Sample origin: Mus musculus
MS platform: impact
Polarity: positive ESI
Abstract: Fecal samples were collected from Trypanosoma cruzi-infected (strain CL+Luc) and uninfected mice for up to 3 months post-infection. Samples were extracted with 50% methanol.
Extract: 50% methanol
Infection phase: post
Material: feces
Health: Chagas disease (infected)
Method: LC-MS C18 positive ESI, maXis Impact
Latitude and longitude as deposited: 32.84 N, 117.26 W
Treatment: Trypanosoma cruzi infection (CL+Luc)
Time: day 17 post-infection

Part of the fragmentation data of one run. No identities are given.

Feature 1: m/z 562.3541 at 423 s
Mass | Rel. Int.
103.0804 | 4
117.0965 | 1
131.0746 | 14
175.1370 | 2
201.1004 | 4
230.1221 | 2
259.1420 | 2
327.1793 | 2
526.3430 | 27
526.8440 | 15
527.3483 | 7
559.3417 | 2
560.3643 | 2
562.3536 | 100

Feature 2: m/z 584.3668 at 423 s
Mass | Rel. Int.
103.0806 | 2
117.0954 | 3
131.0752 | 12
133.0915 | 2
201.1021 | 2
223.1311 | 1
230.1198 | 2
259.1411 | 2
457.3435 | 1
548.3558 | 24
548.8569 | 18
549.3564 | 7
549.8602 | 1
584.3655 | 100

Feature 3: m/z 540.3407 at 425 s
Mass | Rel. Int.
117.0973 | 2
131.0745 | 8
132.1078 | 2
175.1362 | 2
189.1171 | 1
194.1067 | 1
201.0984 | 3
252.1525 | 1
487.3208 | 2
504.3306 | 14
504.8340 | 6
505.3261 | 2
538.3335 | 1
540.3403 | 100

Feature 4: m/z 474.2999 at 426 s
Mass | Rel. Int.
107.0911 | 3
131.0758 | 4
165.0950 | 5
180.0778 | 3
194.1100 | 3
201.1020 | 6
209.0955 | 3
223.1332 | 5
259.1451 | 3
438.2903 | 38
438.7927 | 21
439.2949 | 7
439.7928 | 3
474.3015 | 100

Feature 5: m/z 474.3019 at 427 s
Mass | Rel. Int.
105.0745 | 2
109.1044 | 3
131.0757 | 4
135.1214 | 2
161.1355 | 2
165.0951 | 3
188.1519 | 2
201.1003 | 6
230.1213 | 2
259.1432 | 3
438.2908 | 35
438.7922 | 20
439.2931 | 6
474.3011 | 100

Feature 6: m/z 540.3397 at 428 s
Mass | Rel. Int.
103.0451 | 2
117.0955 | 3
175.1372 | 1
255.1571 | 1
361.1842 | 1
419.2212 | 2
477.2682 | 2
497.3620 | 2
504.3320 | 4
504.8367 | 2
511.3391 | 2
511.8416 | 1
538.3395 | 1
540.3403 | 100

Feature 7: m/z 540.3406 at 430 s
Mass | Rel. Int.
103.0439 | 2
117.0967 | 3
157.1051 | 3
175.1356 | 2
303.1402 | 2
419.2328 | 2
497.3612 | 5
498.3659 | 2
504.3304 | 6
504.8265 | 2
505.3360 | 2
511.3424 | 3
535.3123 | 2
540.3402 | 100

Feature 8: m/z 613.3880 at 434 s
Mass | Rel. Int.
103.0807 | 3
117.0962 | 2
131.0750 | 16
133.0890 | 2
175.1375 | 2
189.1156 | 2
201.0995 | 3
230.1223 | 2
259.1448 | 1
577.3757 | 27
577.8804 | 18
578.3788 | 8
578.8796 | 2
613.3868 | 100

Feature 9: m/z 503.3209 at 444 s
Mass | Rel. Int.
103.0811 | 3
131.0742 | 9
132.0809 | 3
194.1117 | 5
230.1185 | 3
415.1794 | 3
421.1387 | 3
467.3115 | 50
467.8110 | 27
468.3127 | 6
500.3791 | 4
501.2947 | 3
501.3612 | 24
503.3221 | 100

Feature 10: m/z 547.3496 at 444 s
Mass | Rel. Int.
104.1123 | 1
117.0972 | 4
175.1356 | 1
184.0782 | 3
375.2005 | 2
433.2460 | 2
487.2686 | 3
488.2862 | 1
505.3206 | 1
511.3285 | 2
518.3491 | 3
518.8490 | 2
545.3354 | 2
547.3474 | 100

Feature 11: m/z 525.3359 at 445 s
Mass | Rel. Int.
86.1034 | 2
104.1121 | 17
117.0958 | 4
125.0054 | 4
131.0750 | 2
184.0775 | 55
185.0820 | 3
341.3047 | 5
389.2183 | 2
447.2636 | 3
455.3393 | 2
489.3240 | 2
496.3308 | 8
525.3340 | 100

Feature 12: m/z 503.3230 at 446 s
Mass | Rel. Int.
131.0762 | 5
467.3124 | 18
467.8164 | 12
500.3857 | 5
501.2616 | 2
501.3566 | 100
503.3228 | 53

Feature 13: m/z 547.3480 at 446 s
Mass | Rel. Int.
103.0425 | 4
104.1100 | 4
117.0970 | 2
175.1397 | 3
184.0795 | 6
375.2010 | 5
433.2440 | 5
487.2850 | 5
491.2837 | 3
511.3397 | 3
518.3351 | 2
518.8503 | 3
545.3619 | 3
547.3488 | 100

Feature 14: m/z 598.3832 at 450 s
Mass | Rel. Int.
103.0802 | 3
117.0969 | 4
131.0749 | 11
175.1357 | 2
189.1158 | 2
233.1823 | 1
259.1399 | 2
459.2570 | 1
462.2639 | 1
562.3732 | 16
562.8752 | 10
563.3692 | 2
596.3172 | 1
598.3830 | 100

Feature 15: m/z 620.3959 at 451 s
Mass | Rel. Int.
117.0960 | 5
131.0755 | 3
175.1362 | 4
321.2396 | 2
333.2443 | 1
371.2107 | 2
540.0126 | 2
584.3834 | 9
584.8831 | 7
585.3875 | 3
591.3983 | 2
591.8893 | 2
617.4052 | 3
620.3955 | 100

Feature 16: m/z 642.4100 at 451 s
Mass | Rel. Int.
99.0851 | 2
117.0961 | 4
131.0757 | 4
157.1081 | 2
165.0945 | 4
175.1390 | 3
233.1790 | 2
291.2168 | 2
343.2199 | 2
469.3631 | 5
507.2854 | 2
606.3967 | 5
606.8949 | 4
642.4088 | 100

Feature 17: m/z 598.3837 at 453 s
Mass | Rel. Int.
117.0968 | 3
131.0751 | 2
175.1357 | 2
303.1401 | 1
313.2007 | 2
419.2283 | 2
457.3288 | 1
562.3759 | 4
562.8744 | 1
563.3732 | 1
569.3757 | 2
569.8806 | 1
593.3442 | 1
598.3820 | 100

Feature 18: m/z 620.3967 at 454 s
Mass | Rel. Int.
99.0858 | 2
103.0446 | 3
108.0905 | 2
117.0957 | 6
165.0942 | 3
175.1383 | 2
233.1794 | 2
321.2436 | 2
463.2515 | 2
540.0066 | 2
579.3386 | 2
591.3916 | 4
591.9014 | 2
620.3952 | 100

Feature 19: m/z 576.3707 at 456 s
Mass | Rel. Int.
87.0496 | 2
103.0809 | 1
117.0961 | 3
131.0743 | 2
175.1401 | 2
217.1976 | 2
253.2174 | 2
375.2014 | 2
433.2422 | 2
491.2874 | 2
540.3640 | 1
547.3657 | 2
547.8711 | 2
576.3694 | 100

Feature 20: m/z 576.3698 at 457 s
Mass | Rel. Int.
117.0965 | 3
131.0744 | 1
175.1343 | 2
217.2043 | 1
233.1778 | 1
235.2074 | 2
317.1609 | 2
375.2054 | 2
433.2383 | 2
491.2845 | 2
547.3618 | 3
547.8594 | 3
549.3322 | 1
576.3681 | 100

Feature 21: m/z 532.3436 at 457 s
Mass | Rel. Int.
131.0755 | 13
496.2842 | 3
496.3311 | 40
496.8314 | 24
497.3342 | 9
532.3433 | 100

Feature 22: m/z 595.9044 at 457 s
Mass | Rel. Int.
103.0484 | 24
117.0966 | 100
175.1389 | 43
309.2364 | 40
310.2443 | 28
361.1862 | 35
419.2321 | 37
447.3014 | 25
563.3641 | 25
569.3691 | 34
569.8858 | 27
592.4003 | 36
593.3466 | 35
593.4063 | 31

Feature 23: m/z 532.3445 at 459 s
Mass | Rel. Int.
95.0917 | 4
131.0750 | 5
487.3235 | 5
496.3340 | 47
496.8379 | 26
497.3350 | 13
532.3438 | 100

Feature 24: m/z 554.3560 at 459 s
Mass | Rel. Int.
117.0602 | 2
117.0971 | 2
131.0745 | 3
175.1379 | 4
233.1833 | 2
331.1756 | 2
447.2592 | 2
518.8455 | 2
525.3545 | 4
525.8489 | 2
526.3500 | 1
554.3569 | 100

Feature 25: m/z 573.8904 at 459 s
Mass | Rel. Int.
89.0670 | 18
103.0433 | 20
117.0970 | 21
133.0906 | 100
175.1343 | 22
235.2082 | 19
317.1602 | 16
371.2350 | 25
433.2411 | 20
491.2838 | 19
540.3658 | 17
547.8718 | 20
549.3278 | 19
570.3899 | 25

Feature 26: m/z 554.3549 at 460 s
Mass | Rel. Int.
89.0658 | 1
105.0754 | 1
117.0957 | 3
131.0733 | 1
255.1574 | 2
389.2174 | 2
447.2602 | 2
505.3004 | 2
525.3567 | 2
525.8561 | 3
554.3556 | 100

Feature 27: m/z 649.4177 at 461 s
Mass | Rel. Int.
103.0800 | 4
117.0963 | 7
131.0751 | 21
132.0760 | 2
189.1188 | 3
247.1551 | 2
613.4073 | 21
613.9049 | 14
614.4115 | 9
645.8818 | 2
646.0876 | 2
646.4818 | 2
647.4581 | 3
649.4156 | 100

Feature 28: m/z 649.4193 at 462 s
Mass | Rel. Int.
103.0783 | 5
117.0951 | 3
131.0752 | 15
175.1366 | 4
189.1173 | 2
233.1798 | 2
335.2567 | 14
336.2601 | 4
613.4036 | 10
613.9052 | 8
614.4133 | 4
646.3940 | 2
647.4534 | 3
649.4169 | 100

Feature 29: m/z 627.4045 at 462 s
Mass | Rel. Int.
115.0786 | 1
117.0954 | 3
131.0747 | 13
175.1366 | 3
403.2297 | 2
591.3902 | 15
591.8935 | 10
592.3979 | 3
624.3669 | 2
625.3683 | 3
627.4028 | 100

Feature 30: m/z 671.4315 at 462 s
Mass | Rel. Int.
81.0389 | 3
103.0828 | 2
117.0961 | 4
131.0735 | 3
175.1366 | 3
233.1773 | 3
279.2387 | 2
449.2362 | 2
565.3161 | 2
623.3602 | 1
635.4110 | 5
635.9167 | 3
642.4305 | 2
671.4285 | 100
